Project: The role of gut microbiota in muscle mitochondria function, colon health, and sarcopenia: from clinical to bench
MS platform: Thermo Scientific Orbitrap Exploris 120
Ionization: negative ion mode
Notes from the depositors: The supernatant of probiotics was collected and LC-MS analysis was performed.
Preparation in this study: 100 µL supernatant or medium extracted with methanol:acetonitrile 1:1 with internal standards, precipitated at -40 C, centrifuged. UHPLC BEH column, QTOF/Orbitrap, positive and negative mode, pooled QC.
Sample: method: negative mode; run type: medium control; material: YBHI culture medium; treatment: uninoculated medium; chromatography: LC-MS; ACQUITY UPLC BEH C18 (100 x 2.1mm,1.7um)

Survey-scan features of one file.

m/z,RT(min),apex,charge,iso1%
552.3,3.56,3.4e5,-,-
529.2,3.56,3.4e5,-,-
1126.1,3.56,3.3e5,-,-
442.2,3.56,3.2e5,-,-
572.3,3.56,3.0e5,-,-
274.1,3.56,3.0e5,-,-
684.3,3.56,2.9e5,-,-
516.2,3.56,2.8e5,-,-
553.3,3.56,2.4e5,-,-
502.2,3.56,2.4e5,-,-
575.2,3.56,2.0e5,-,-
653.3,3.56,1.4e5,-,-
172.1,3.58,2.8e6,-,-
302.1,3.58,2.7e6,-,-
586.3,3.58,2.4e6,-,-
422.2,3.58,2.3e6,1,19
267.1,3.58,1.4e6,-,-
300.1,3.58,1.0e6,-,-
549.3,3.58,8.7e5,-,-
289.1,3.58,8.6e5,-,-
129.1,3.58,7.7e5,-,-
840.4,3.58,7.5e5,-,-
419.7,3.58,7.0e5,-,-
458.2,3.58,6.8e5,-,-
315.2,3.58,6.1e5,-,-
577.3,3.58,6.0e5,-,-
401.2,3.58,5.9e5,-,-
373.2,3.58,5.7e5,-,-
785.9,3.58,4.9e5,1,67
786.4,3.58,4.5e5,-,-
214.0,3.58,3.3e5,-,-
619.3,3.58,3.3e5,-,-
794.9,3.58,2.3e5,-,-
506.2,3.58,2.2e5,-,-
532.3,3.58,1.7e5,-,-
626.3,3.59,2.8e6,1,31
757.4,3.59,9.2e5,1,44
168.0,3.59,7.1e5,-,-
257.1,3.59,6.5e5,-,-
359.2,3.59,6.2e5,-,-
495.2,3.59,5.2e5,-,-
991.5,3.59,4.9e5,1,69
568.3,3.59,4.4e5,-,-
100.0,3.59,3.8e5,-,-
324.1,3.59,3.6e5,-,-
673.3,3.59,3.4e5,-,-
383.2,3.59,3.1e5,-,-
577.8,3.59,3.0e5,-,-
683.3,3.59,2.4e5,-,-
794.4,3.59,2.3e5,-,-
386.2,3.59,1.6e5,-,-
564.2,3.59,1.6e5,-,-
360.2,3.60,2.0e6,-,-
635.3,3.60,1.9e6,1,30
309.1,3.60,1.4e6,-,-
457.2,3.60,1.2e6,-,-
239.1,3.60,4.3e5,-,-
85.0,3.60,3.4e5,-,-
767.4,3.60,3.0e5,-,-
1127.1,3.60,2.4e5,-,-
552.8,3.60,2.2e5,-,-
254.1,3.60,1.7e5,-,-
676.3,3.61,1.6e6,-,-
282.1,3.61,1.6e6,-,-
197.0,3.61,1.1e6,-,-
414.2,3.61,9.7e5,-,-
338.1,3.61,4.7e5,-,-
676.8,3.61,4.3e5,-,-
236.1,3.61,2.8e5,-,-
1126.6,3.61,2.4e5,1,61
787.4,3.61,2.1e5,-,-
819.4,3.61,1.9e5,-,-
884.4,3.61,1.7e5,-,-
83.6,3.61,1.6e5,-,-
750.4,3.61,1.4e5,-,-
376.7,3.62,3.1e6,-,-
228.1,3.62,2.2e6,-,-
247.0,3.62,1.6e6,-,-
672.3,3.62,9.9e5,-,-
713.3,3.62,6.6e5,-,-
775.4,3.62,6.0e5,1,33
183.0,3.62,5.3e5,-,-
802.4,3.62,3.1e5,-,-
494.7,3.62,3.1e5,-,-
869.5,3.62,3.0e5,-,-
868.8,3.62,2.6e5,1,77
739.4,3.62,1.9e5,-,-
546.3,3.62,1.9e5,-,-
1083.0,3.62,1.8e5,-,-
112.0,3.63,3.0e6,-,-
375.2,3.63,2.6e6,-,-
305.6,3.63,2.1e6,-,-
427.2,3.63,1.6e6,-,-
348.1,3.63,1.5e6,-,-
541.2,3.63,8.7e5,-,-
587.2,3.63,8.2e5,-,-
329.2,3.63,6.9e5,-,-
306.1,3.63,6.1e5,-,-
263.1,3.63,6.0e5,-,-
384.2,3.63,4.3e5,-,-
209.1,3.63,4.2e5,1,25
869.1,3.63,2.9e5,-,-
508.2,3.63,2.1e5,-,-
669.3,3.63,2.0e5,-,-
537.2,3.63,1.9e5,-,-
538.2,3.63,1.7e5,-,-
890.9,3.63,1.6e5,-,-
448.2,3.63,1.4e5,-,-
289.1,3.64,2.4e6,-,-
295.1,3.64,8.6e5,-,-
431.2,3.64,8.4e5,1,22
633.3,3.64,7.5e5,-,-
723.4,3.64,6.5e5,-,-
485.2,3.64,6.1e5,-,-
421.7,3.64,5.5e5,-,-
859.5,3.64,5.0e5,-,-
583.8,3.64,4.7e5,-,-
334.1,3.64,4.2e5,-,-
392.2,3.64,3.4e5,-,-
773.3,3.64,3.1e5,-,-
240.1,3.64,2.9e5,-,-
539.3,3.64,2.7e5,-,-
390.1,3.64,2.3e5,-,-
810.4,3.64,2.0e5,-,-
276.1,3.65,2.2e6,-,-
217.0,3.65,1.6e6,-,-
399.1,3.65,1.4e6,-,-
486.3,3.65,1.1e6,-,-
417.2,3.65,1.1e6,-,-
333.1,3.65,8.8e5,-,-
129.0,3.65,8.1e5,-,-
571.1,3.65,7.8e5,1,40
722.9,3.65,7.7e5,1,36
556.3,3.65,6.6e5,-,-
255.2,3.65,6.3e5,-,-
471.2,3.65,5.5e5,-,-
774.4,3.65,4.8e5,-,-
774.9,3.65,4.0e5,-,-
593.3,3.65,3.6e5,-,-
391.1,3.65,3.1e5,-,-
649.3,3.65,3.0e5,-,-
398.1,3.65,3.0e5,-,-
1076.6,3.65,2.4e5,-,-
898.4,3.65,2.1e5,-,-
845.4,3.65,1.9e5,-,-
325.1,3.65,1.5e5,-,-
550.3,3.66,2.2e6,1,28
475.2,3.66,1.4e6,1,26
699.3,3.66,1.2e6,1,43
308.1,3.66,1.2e6,-,-
286.1,3.66,9.7e5,-,-
268.1,3.66,9.4e5,-,-
349.2,3.66,8.8e5,-,-
213.1,3.66,7.8e5,-,-
186.0,3.66,7.7e5,-,-
251.1,3.66,6.9e5,-,-
396.2,3.66,6.3e5,1,25
285.1,3.66,6.2e5,-,-
429.2,3.66,5.0e5,-,-
381.2,3.66,4.8e5,-,-
447.2,3.66,4.6e5,-,-
521.2,3.66,4.5e5,1,52
278.1,3.66,4.2e5,-,-
125.0,3.66,4.0e5,-,-
492.2,3.66,3.8e5,-,-
283.3,3.66,3.5e5,-,-
349.7,3.66,3.0e5,-,-
528.2,3.66,2.8e5,-,-
140.0,3.66,2.8e5,-,-
500.3,3.66,2.4e5,-,-
727.3,3.66,2.2e5,-,-
607.3,3.66,2.2e5,-,-
578.2,3.66,2.0e5,-,-
396.7,3.66,1.9e5,-,-
479.2,3.66,1.9e5,-,-
600.3,3.66,1.8e5,-,-
671.3,3.66,1.7e5,-,-
536.7,3.66,1.5e5,-,-
259.1,3.67,3.1e6,-,-
484.2,3.67,2.1e6,-,-
279.1,3.67,1.4e6,-,-
227.1,3.67,1.3e6,-,-
102.1,3.67,1.3e6,-,-
548.1,3.67,9.5e5,-,-
257.1,3.67,9.1e5,-,-
439.2,3.67,8.6e5,-,-
115.0,3.67,8.5e5,-,-
248.0,3.67,7.5e5,-,-
995.5,3.67,5.7e5,1,47
95.0,3.67,5.5e5,-,-
211.1,3.67,5.3e5,-,-
382.2,3.67,5.1e5,-,-
201.1,3.67,4.8e5,-,-
465.2,3.67,4.6e5,-,-
515.2,3.67,4.3e5,-,-
499.2,3.67,4.0e5,-,-
498.2,3.67,4.0e5,-,-
328.1,3.67,3.9e5,-,-
749.3,3.67,3.1e5,-,-
72.0,3.67,3.1e5,-,-
1077.1,3.67,2.8e5,-,-
736.3,3.67,2.3e5,-,-
435.2,3.67,2.0e5,-,-
497.7,3.67,1.8e5,-,-
868.4,3.67,1.7e5,-,-
174.1,3.67,1.6e5,-,-
153.0,3.67,1.6e5,-,-
480.2,3.67,1.5e5,-,-
656.3,3.69,2.5e6,1,16
419.7,3.69,1.4e6,-,-
840.4,3.69,8.7e5,1,50
309.1,3.69,7.1e5,-,-
545.2,3.69,6.0e5,-,-
582.3,3.69,5.4e5,-,-
497.2,3.69,5.1e5,-,-
203.1,3.69,4.6e5,-,-
373.7,3.69,3.9e5,-,-
591.3,3.69,3.8e5,1,31
580.3,3.69,2.8e5,-,-
137.0,3.69,2.4e5,-,-
479.2,3.69,2.2e5,-,-
535.2,3.69,2.0e5,-,-
93.0,3.69,2.0e5,-,-
421.2,3.70,2.6e6,-,-
569.3,3.70,2.3e6,1,30
595.3,3.70,2.1e6,1,28
307.1,3.70,1.8e6,-,-
230.1,3.70,1.4e6,-,-
176.1,3.70,1.3e6,-,-
853.4,3.70,1.1e6,1,33
297.1,3.70,9.5e5,-,-
280.1,3.70,9.3e5,-,-
413.2,3.70,7.3e5,-,-
288.1,3.70,6.6e5,-,-
688.3,3.70,6.0e5,-,-
543.2,3.70,5.7e5,-,-
882.4,3.70,2.9e5,-,-
707.3,3.70,2.6e5,1,34
426.2,3.70,2.5e5,-,-
208.1,3.70,2.1e5,-,-
405.7,3.71,1.8e6,-,-
355.2,3.71,1.6e6,-,-
427.2,3.71,1.4e6,-,-
316.5,3.71,9.2e5,-,-
514.2,3.71,5.1e5,-,-
440.7,3.71,5.0e5,-,-
634.1,3.71,4.3e5,-,-
122.1,3.71,2.8e5,-,-
809.4,3.71,2.6e5,-,-
1080.5,3.71,2.2e5,-,-
836.1,3.71,1.9e5,-,-
91.0,3.71,1.5e5,-,-
470.2,3.72,2.4e6,-,-
235.0,3.72,1.0e6,-,-
576.2,3.72,6.6e5,-,-
659.3,3.72,5.9e5,1,41
495.7,3.72,5.2e5,-,-
923.6,3.72,3.5e5,-,-
828.4,3.72,3.3e5,-,-
831.9,3.72,3.1e5,-,-
169.0,3.72,2.1e5,-,-
326.2,3.72,2.0e5,-,-
90.0,3.72,1.9e5,-,-
832.4,3.72,1.8e5,-,-
271.1,3.72,1.6e5,-,-
489.2,3.73,2.2e6,1,26
272.2,3.73,1.8e6,-,-
523.3,3.73,1.3e6,-,-
611.1,3.73,1.2e6,-,-
566.3,3.73,6.1e5,1,29
371.2,3.73,5.9e5,-,-
648.4,3.73,4.4e5,1,31
171.1,3.73,3.9e5,-,-
539.7,3.73,3.4e5,-,-
648.9,3.73,3.3e5,-,-
590.2,3.73,3.2e5,-,-
205.0,3.73,2.8e5,-,-
413.7,3.73,2.8e5,-,-
595.8,3.73,2.2e5,-,-
448.2,3.73,2.1e5,-,-
689.3,3.73,2.1e5,-,-
721.3,3.73,2.1e5,-,-
670.3,3.73,2.0e5,-,-
330.1,3.73,1.8e5,-,-
653.3,3.73,1.6e5,-,-
742.4,3.73,1.5e5,-,-
674.8,3.74,1.8e6,1,34
675.3,3.74,1.4e6,-,-
204.1,3.74,8.6e5,-,-
344.2,3.74,6.8e5,-,-
833.3,3.74,4.5e5,1,44
583.8,3.74,4.0e5,-,-
375.1,3.74,3.9e5,-,-
510.2,3.74,3.4e5,-,-
416.7,3.74,2.9e5,-,-
771.4,3.74,2.9e5,1,28
673.3,3.74,2.6e5,-,-
472.3,3.74,2.6e5,-,-
362.7,3.74,2.3e5,-,-
722.3,3.75,2.3e6,1,35
360.6,3.75,1.6e6,-,-
542.2,3.75,1.4e6,-,-
345.2,3.75,1.2e6,-,-
568.2,3.75,1.0e6,-,-
361.1,3.75,6.1e5,-,-
443.7,3.75,5.7e5,-,-
501.3,3.75,5.6e5,-,-
283.3,3.75,3.0e5,-,-
621.2,3.75,2.4e5,-,-
282.1,3.75,1.7e5,-,-
588.1,3.76,9.4e5,-,-
419.2,3.76,6.3e5,-,-
285.1,3.76,6.1e5,-,-
554.2,3.76,4.5e5,-,-
574.2,3.76,4.2e5,-,-
564.2,3.76,1.5e5,-,-
415.1,3.78,2.7e6,-,-
121.0,3.78,1.8e6,-,-
337.1,3.78,1.2e6,-,-
439.2,3.78,1.0e6,-,-
661.2,3.78,9.1e5,1,22
530.2,3.78,6.8e5,-,-
202.0,3.78,6.1e5,-,-
517.2,3.78,5.1e5,1,35
274.6,3.78,5.0e5,-,-
170.0,3.78,4.9e5,-,-
400.2,3.78,4.2e5,-,-
786.3,3.78,3.7e5,1,54
699.3,3.78,3.4e5,-,-
481.1,3.78,2.7e5,-,-
536.2,3.78,2.2e5,-,-
519.2,3.79,1.4e6,1,16
305.0,3.79,1.3e6,-,-
496.2,3.79,1.3e6,-,-
514.3,3.79,1.3e6,-,-
611.3,3.79,8.8e5,-,-
374.1,3.79,6.4e5,-,-
200.1,3.79,5.5e5,-,-
657.3,3.79,5.3e5,-,-
380.1,3.79,4.1e5,-,-
698.8,3.79,3.2e5,-,-
698.3,3.79,3.2e5,-,-
491.2,3.79,2.8e5,-,-
449.2,3.79,2.4e5,-,-
592.2,3.79,1.5e5,-,-
626.3,3.80,2.9e6,1,36
235.0,3.80,1.9e6,-,-
186.0,3.80,1.7e6,-,-
299.1,3.80,1.1e6,-,-
456.2,3.80,9.0e5,-,-
142.1,3.80,8.7e5,-,-
476.1,3.80,7.7e5,-,-
367.1,3.80,7.1e5,-,-
598.2,3.80,6.6e5,-,-
528.2,3.80,6.5e5,-,-
390.1,3.80,5.2e5,-,-
305.5,3.80,3.5e5,-,-
652.3,3.80,2.7e5,-,-
647.2,3.80,2.5e5,-,-
734.9,3.80,2.5e5,-,-
750.3,3.80,2.1e5,-,-
705.2,3.80,2.1e5,-,-
398.1,3.80,2.1e5,-,-
706.3,3.80,2.1e5,-,-
406.6,3.80,1.5e5,-,-
129.0,3.81,1.8e6,-,-
639.8,3.81,1.4e6,1,29
273.1,3.81,1.3e6,-,-
640.3,3.81,9.5e5,1,27
1017.5,3.81,6.8e5,-,-
429.2,3.81,4.9e5,-,-
643.3,3.81,2.3e5,-,-
996.4,3.81,2.3e5,1,43
100.1,3.81,2.2e5,-,-
563.2,3.81,1.8e5,-,-
924.0,3.81,1.6e5,-,-
696.3,3.81,1.4e5,-,-
284.1,3.82,3.0e6,-,-
262.1,3.82,2.3e6,-,-
516.2,3.82,2.2e6,-,-
97.0,3.82,1.9e6,-,-
216.1,3.82,1.6e6,-,-
384.1,3.82,1.4e6,-,-
113.0,3.82,1.4e6,-,-
540.2,3.82,1.2e6,-,-
363.1,3.82,1.0e6,-,-
423.1,3.82,1.0e6,-,-
83.0,3.82,7.4e5,-,-
572.3,3.82,7.0e5,1,29
1017.0,3.82,7.0e5,1,78
446.2,3.82,5.2e5,-,-
156.0,3.82,4.7e5,-,-
765.2,3.82,4.4e5,-,-
442.2,3.82,4.3e5,-,-
187.1,3.82,4.2e5,-,-
461.2,3.82,3.3e5,-,-
877.3,3.82,2.6e5,-,-
992.4,3.82,1.8e5,-,-
522.2,3.82,1.5e5,-,-
716.3,3.83,3.0e6,1,38
